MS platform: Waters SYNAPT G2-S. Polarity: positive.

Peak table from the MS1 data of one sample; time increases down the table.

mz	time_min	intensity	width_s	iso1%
163.076	5.85	4.1e2	3	-
119.085	5.85	3.8e2	2	-
105.070	5.85	3.2e2	1	-
221.156	5.85	3.2e2	2	-
161.134	5.86	2.8e2	1	-
445.113	5.86	2.9e2	1	-
519.138	5.86	2.9e2	2	-
355.070	5.87	4.3e2	2	-
519.133	5.87	3.2e2	1	47
445.117	5.88	2.9e2	1	-
209.152	5.88	2.9e2	1	-
136.021	5.88	2.8e2	1	-
187.126	5.89	3.3e2	1	-
178.130	5.89	3.2e2	2	-
179.063	5.89	3.7e2	1	-
355.065	5.89	3.3e2	2	-
356.064	5.89	2.8e2	1	-
180.110	5.89	2.4e2	1	-
121.029	5.90	2.4e2	2	-
504.099	5.90	3.9e2	1	-
235.166	5.91	2.9e2	1	-
136.021	5.91	2.8e2	3	-
199.179	5.91	2.5e2	2	-
131.086	5.91	3.1e2	1	-
505.106	5.92	3.2e2	2	31
503.097	5.92	2.6e2	2	-
122.060	5.92	4.4e2	1	-
159.116	5.92	3.9e2	1	-
177.089	5.92	2.5e2	1	-
445.120	5.93	2.5e2	1	-
119.086	5.93	3.8e2	2	-
105.033	5.94	3.8e2	1	-
105.069	5.94	2.6e2	1	-
174.127	5.94	2.6e2	2	-
133.064	5.94	3.9e2	1	-
159.115	5.95	4.4e2	1	-
177.091	5.95	3.1e2	1	-
105.070	5.96	2.7e2	1	-
161.131	5.96	2.5e2	2	-
520.137	5.96	2.7e2	1	-
431.086	5.97	2.8e2	1	-
179.063	5.97	2.9e2	1	-
163.075	5.98	3.3e2	6	-
174.127	5.98	2.8e2	1	-
105.033	5.98	3.9e2	2	-
135.043	5.98	3.8e2	1	-
519.135	5.98	3.7e2	1	-
251.122	5.98	2.4e2	1	-
159.114	5.98	3.5e2	1	-
235.167	5.99	4.2e2	1	-
445.116	5.99	2.5e2	1	-
109.065	5.99	2.6e2	1	-
203.084	5.99	2.4e2	1	-
179.063	6.00	3.6e2	3	-
355.066	6.01	4.2e2	3	-
221.152	6.01	3.2e2	1	-
371.099	6.01	2.6e2	1	-
159.116	6.01	3.7e2	4	-
266.150	6.01	2.9e2	1	-
147.116	6.01	2.5e2	3	-
149.057	6.02	2.4e2	3	-
193.120	6.04	2.8e2	3	-
91.056	6.04	2.7e2	2	-
169.087	6.04	2.7e2	2	-
178.131	6.04	2.7e2	3	-
122.059	6.05	3.4e2	1	-
161.132	6.05	2.5e2	2	-
199.181	6.06	3.1e2	3	-
281.052	6.06	4.0e2	1	-
504.104	6.06	3.0e2	5	-
220.113	6.06	2.8e2	1	-
122.060	6.07	4.0e2	1	-
445.117	6.07	2.5e2	1	-
119.084	6.07	3.4e2	1	-
179.062	6.07	3.3e2	1	-
121.028	6.07	3.3e2	1	-
162.099	6.07	3.2e2	1	-
235.165	6.07	2.4e2	1	-
429.088	6.08	3.4e2	1	-
105.069	6.09	2.8e2	2	-
133.065	6.10	3.0e2	1	-
221.153	6.10	2.4e2	2	-
105.033	6.10	4.2e2	1	-
122.060	6.10	3.7e2	2	-
187.125	6.10	3.0e2	2	-
91.054	6.11	3.6e2	1	-
199.179	6.11	2.9e2	3	-
121.065	6.11	2.6e2	2	-
519.135	6.12	3.2e2	1	23
117.069	6.12	2.6e2	4	-
163.074	6.13	3.7e2	1	-
280.093	6.13	2.6e2	2	-
207.031	6.13	2.6e2	1	-
174.126	6.13	2.9e2	1	-
187.126	6.14	3.0e2	1	-
179.062	6.14	3.1e2	4	-
159.117	6.14	3.1e2	1	-
429.083	6.14	3.0e2	2	-
159.110	6.14	2.8e2	1	-
235.167	6.15	2.9e2	1	-
170.098	6.15	3.6e2	1	-
504.109	6.15	3.5e2	1	-
119.085	6.15	2.9e2	1	-
179.064	6.16	3.4e2	1	-
104.049	6.16	3.0e2	1	-
131.085	6.17	2.6e2	1	-
355.071	6.17	2.5e2	2	-
519.133	6.17	2.5e2	4	-
199.181	6.17	3.2e2	1	-
429.081	6.19	3.4e2	1	-
105.033	6.19	3.2e2	2	-
133.101	6.19	2.4e2	1	-
177.091	6.19	3.4e2	1	-
136.022	6.19	2.7e2	1	-
163.075	6.19	3.3e2	2	-
161.132	6.20	2.9e2	1	-
133.065	6.20	4.1e2	1	-
519.134	6.20	3.6e2	2	-
77.039	6.20	2.7e2	2	-
119.085	6.21	3.4e2	3	-
280.093	6.21	2.6e2	3	-
521.138	6.22	2.7e2	2	-
220.179	6.22	2.4e2	4	-
520.137	6.25	3.0e2	2	-
122.060	6.25	3.9e2	4	-
187.125	6.26	2.7e2	1	-
504.101	6.26	2.5e2	3	-
235.168	6.26	3.8e2	1	-
205.157	6.26	2.8e2	1	-
107.087	6.27	2.6e2	1	-
505.103	6.27	2.7e2	1	-
159.116	6.27	4.0e2	1	-
91.054	6.27	2.5e2	2	-
178.130	6.28	2.8e2	1	-
179.066	6.28	2.7e2	2	-
174.127	6.28	2.4e2	2	-
119.085	6.29	3.7e2	1	-
159.117	6.30	4.1e2	1	-
105.070	6.30	3.4e2	1	-
91.054	6.30	2.8e2	1	-
355.067	6.30	4.3e2	7	-
251.121	6.30	2.4e2	1	-
133.103	6.30	2.9e2	2	-
122.060	6.30	2.8e2	1	-
133.065	6.30	3.4e2	1	-
163.075	6.30	3.3e2	2	-
179.064	6.31	2.4e2	4	-
203.178	6.31	2.4e2	2	-
355.071	6.32	3.9e2	1	-
445.119	6.32	2.4e2	1	-
121.065	6.33	3.0e2	1	-
169.089	6.33	3.1e2	2	-
179.062	6.34	2.5e2	4	-
505.106	6.34	3.1e2	1	-
199.178	6.34	3.0e2	1	-
163.110	6.35	2.7e2	1	-
158.096	6.35	2.5e2	1	-
186.187	6.35	2.6e2	1	-
117.072	6.35	2.5e2	1	-
503.111	6.36	2.4e2	2	-
119.085	6.36	3.4e2	1	-
235.168	6.36	3.7e2	2	-
282.050	6.37	2.9e2	2	-
429.086	6.37	3.6e2	4	-
91.054	6.37	2.7e2	1	-
125.060	6.37	2.5e2	1	-
122.060	6.37	3.0e2	2	-
195.104	6.37	2.5e2	1	-
199.181	6.38	3.2e2	3	-
157.099	6.38	2.5e2	1	-
162.099	6.38	2.4e2	3	-
355.069	6.38	3.6e2	2	-
117.070	6.39	4.3e2	1	-
105.069	6.39	2.8e2	1	-
125.060	6.40	2.7e2	1	-
177.090	6.40	2.6e2	1	-
187.128	6.40	2.6e2	1	-
280.096	6.40	2.5e2	1	-
159.112	6.40	2.8e2	2	-
175.114	6.40	2.5e2	2	-
105.034	6.40	3.6e2	1	-
178.130	6.40	3.1e2	2	-
199.180	6.40	3.0e2	1	-
180.112	6.41	2.5e2	1	-
174.128	6.41	2.6e2	1	-
445.119	6.41	2.6e2	3	-
121.065	6.41	2.5e2	1	-
221.152	6.42	3.6e2	3	-
199.181	6.42	3.5e2	5	-
136.020	6.42	2.9e2	1	-
159.116	6.42	4.1e2	3	-
445.115	6.43	2.9e2	3	-
133.066	6.43	3.2e2	3	-
179.084	6.43	3.0e2	3	-
179.063	6.43	2.7e2	4	-
223.063	6.43	2.5e2	4	-
131.084	6.43	3.1e2	3	-
235.171	6.46	3.5e2	3	-
169.086	6.46	3.3e2	2	-
430.091	6.46	2.5e2	2	-
91.054	6.46	2.8e2	2	-
77.039	6.46	2.8e2	1	-
163.075	6.46	3.5e2	3	-
79.054	6.47	3.3e2	1	-
158.098	6.47	2.5e2	4	-
117.071	6.47	3.2e2	1	-
119.085	6.47	4.2e2	1	-
504.103	6.47	3.1e2	1	-
203.180	6.48	2.6e2	1	-
178.130	6.48	2.4e2	1	-
136.020	6.48	2.4e2	1	-
445.123	6.49	2.4e2	1	-
519.139	6.50	2.7e2	2	-
355.069	6.50	3.8e2	2	-
283.048	6.50	3.2e2	1	-
136.076	6.50	2.5e2	1	-
220.179	6.50	2.4e2	1	-
251.119	6.51	2.8e2	1	-
505.100	6.51	2.6e2	1	44
130.032	6.51	2.6e2	1	-
133.064	6.51	3.7e2	1	-
158.096	6.51	4.2e2	1	-
205.159	6.53	2.9e2	1	-
169.088	6.53	2.9e2	2	-
107.087	6.53	3.0e2	1	-
136.022	6.53	2.6e2	1	-
122.061	6.54	3.6e2	1	-
133.065	6.54	3.7e2	2	-
159.116	6.54	3.3e2	1	-
503.103	6.55	3.9e2	1	-
235.169	6.55	3.6e2	3	-
163.111	6.55	2.5e2	1	-
131.084	6.56	3.8e2	1	-
445.115	6.56	2.4e2	1	-
105.033	6.57	2.7e2	1	-
221.153	6.57	2.4e2	2	-
341.014	6.57	2.8e2	1	-
446.119	6.57	2.8e2	1	-
143.085	6.58	2.7e2	2	-
177.092	6.58	2.6e2	1	-
159.115	6.58	3.8e2	2	-
187.127	6.59	3.7e2	1	-
199.180	6.59	3.3e2	2	-
121.065	6.59	3.0e2	1	-
105.069	6.60	2.8e2	1	-
133.101	6.60	2.9e2	1	-
145.101	6.61	2.5e2	1	-
187.125	6.61	2.4e2	2	-
505.104	6.61	2.4e2	2	-
172.153	6.61	2.4e2	1	-
105.035	6.61	2.9e2	1	-
235.167	6.63	2.6e2	3	-
117.071	6.63	3.5e2	3	-
187.125	6.63	3.1e2	1	-
205.158	6.63	3.0e2	3	-
105.071	6.63	2.7e2	1	-
133.065	6.64	3.4e2	3	-
504.105	6.64	2.5e2	3	-
105.033	6.66	4.0e2	3	-
121.065	6.66	3.4e2	3	-
282.052	6.66	3.2e2	3	-
519.139	6.67	3.4e2	2	-
91.054	6.67	2.8e2	1	-
150.026	6.67	2.5e2	1	-
105.070	6.68	3.1e2	2	-
221.155	6.68	2.7e2	2	-
429.088	6.69	3.4e2	4	-
445.115	6.69	3.2e2	1	-
79.055	6.69	3.2e2	1	-
187.127	6.70	2.4e2	1	-
251.120	6.70	3.6e2	4	-
519.132	6.70	2.6e2	1	-
180.108	6.70	2.8e2	1	-
125.058	6.70	2.5e2	1	-
136.021	6.71	3.7e2	1	-
119.085	6.71	3.2e2	3	-
503.108	6.71	2.8e2	2	-
356.069	6.71	2.8e2	1	-
503.103	6.72	4.4e2	2	48
123.045	6.72	3.4e2	1	-
235.171	6.72	2.5e2	1	-
161.133	6.72	2.4e2	1	-
105.070	6.72	2.7e2	3	-
131.085	6.73	2.5e2	1	-
199.180	6.73	3.4e2	3	-
174.129	6.73	2.4e2	1	-
179.063	6.73	2.4e2	3	-
133.064	6.73	3.3e2	2	-
158.097	6.74	3.5e2	2	-
170.099	6.74	3.6e2	1	-
169.088	6.74	2.7e2	1	-
266.149	6.74	2.6e2	1	-
221.153	6.75	3.1e2	1	-
429.088	6.75	4.4e2	1	-
91.054	6.75	2.6e2	1	-
159.116	6.76	3.1e2	1	-
107.086	6.77	2.8e2	1	-
203.143	6.77	2.8e2	1	-
117.070	6.78	2.7e2	1	-
119.086	6.78	4.2e2	4	15
79.055	6.78	2.7e2	1	-
221.155	6.78	3.4e2	1	-
220.111	6.78	2.8e2	1	-
235.169	6.79	3.7e2	1	-
133.100	6.79	2.5e2	2	-
104.050	6.80	2.6e2	1	-
121.028	6.80	2.5e2	1	-
505.102	6.81	2.7e2	2	-
205.158	6.81	2.4e2	2	-
187.125	6.81	2.8e2	1	-
133.065	6.82	3.4e2	1	-
251.122	6.82	2.8e2	1	-
105.034	6.82	4.4e2	2	-
179.063	6.82	4.1e2	2	-
131.085	6.82	2.6e2	2	-
91.054	6.83	3.3e2	1	-
79.054	6.83	3.2e2	2	-
121.065	6.83	2.5e2	6	-
162.100	6.83	2.8e2	1	-
130.030	6.83	2.7e2	1	-
187.125	6.84	2.7e2	1	-
429.088	6.84	3.5e2	1	-
180.110	6.84	2.4e2	1	-
158.096	6.84	2.6e2	1	-
109.065	6.84	2.5e2	2	-
131.085	6.85	2.4e2	3	-
163.075	6.87	3.9e2	2	-
174.128	6.87	2.9e2	2	-
220.182	6.88	2.6e2	4	-
251.120	6.89	3.7e2	1	-
158.097	6.89	3.0e2	1	-
203.178	6.89	2.9e2	1	-
121.065	6.90	2.6e2	2	-
105.033	6.90	4.2e2	1	-
199.180	6.90	3.7e2	3	-
174.126	6.90	2.6e2	1	-
227.180	6.90	2.7e2	1	-
282.053	6.91	3.4e2	2	-
503.108	6.92	4.4e2	2	52
133.065	6.93	4.0e2	1	-
122.062	6.93	4.0e2	1	-
169.090	6.93	2.4e2	1	-
161.131	6.93	2.4e2	1	-
72.045	6.93	2.4e2	1	-
519.136	6.94	3.1e2	3	-
91.054	6.94	2.4e2	1	-
179.064	6.95	3.5e2	1	-
175.149	6.95	3.2e2	1	-
171.147	6.95	4.0e2	1	-
519.137	6.96	3.5e2	1	37
122.060	6.96	2.8e2	2	-
163.077	6.97	3.4e2	2	-
220.110	6.97	2.9e2	2	-
356.072	6.98	2.6e2	2	-
519.138	6.98	2.9e2	2	-
158.096	6.99	3.6e2	2	-
282.049	6.99	3.2e2	1	-
178.131	6.99	2.6e2	1	-
371.098	6.99	2.4e2	2	-
122.060	7.00	3.5e2	2	-
133.102	7.00	2.8e2	2	-
121.065	7.00	2.5e2	1	-
179.065	7.00	2.5e2	2	-
145.101	7.00	2.4e2	1	-
205.157	7.00	3.5e2	1	-
251.123	7.00	3.3e2	1	-
203.144	7.00	3.0e2	1	-
159.115	7.00	3.4e2	3	-
429.087	7.01	4.0e2	1	37
123.045	7.01	3.5e2	1	-
163.077	7.01	3.3e2	2	-
135.116	7.01	2.4e2	1	-
199.180	7.02	3.3e2	2	-
221.155	7.02	2.7e2	2	-
163.074	7.02	2.9e2	2	-
79.054	7.02	2.8e2	1	-
119.085	7.03	4.3e2	1	-
355.074	7.03	2.6e2	2	-
504.106	7.03	2.4e2	4	-
187.126	7.03	3.1e2	1	-
174.126	7.03	2.6e2	1	-
133.065	7.05	3.4e2	2	-
147.116	7.05	2.8e2	3	-
205.158	7.05	3.8e2	3	-
136.023	7.08	3.3e2	2	-
179.065	7.09	3.7e2	3	-
199.178	7.09	3.0e2	1	-
105.033	7.09	3.7e2	3	-
159.115	7.09	2.7e2	1	-
282.051	7.09	2.6e2	2	-
89.071	7.09	2.5e2	1	-
519.135	7.09	2.4e2	2	-
161.133	7.09	2.4e2	3	-
119.085	7.10	3.6e2	4	-
95.086	7.10	2.8e2	1	-
133.065	7.10	3.0e2	1	-
519.143	7.10	2.4e2	2	-
179.064	7.11	4.0e2	2	-
117.070	7.11	3.0e2	2	-
121.065	7.12	2.7e2	1	-
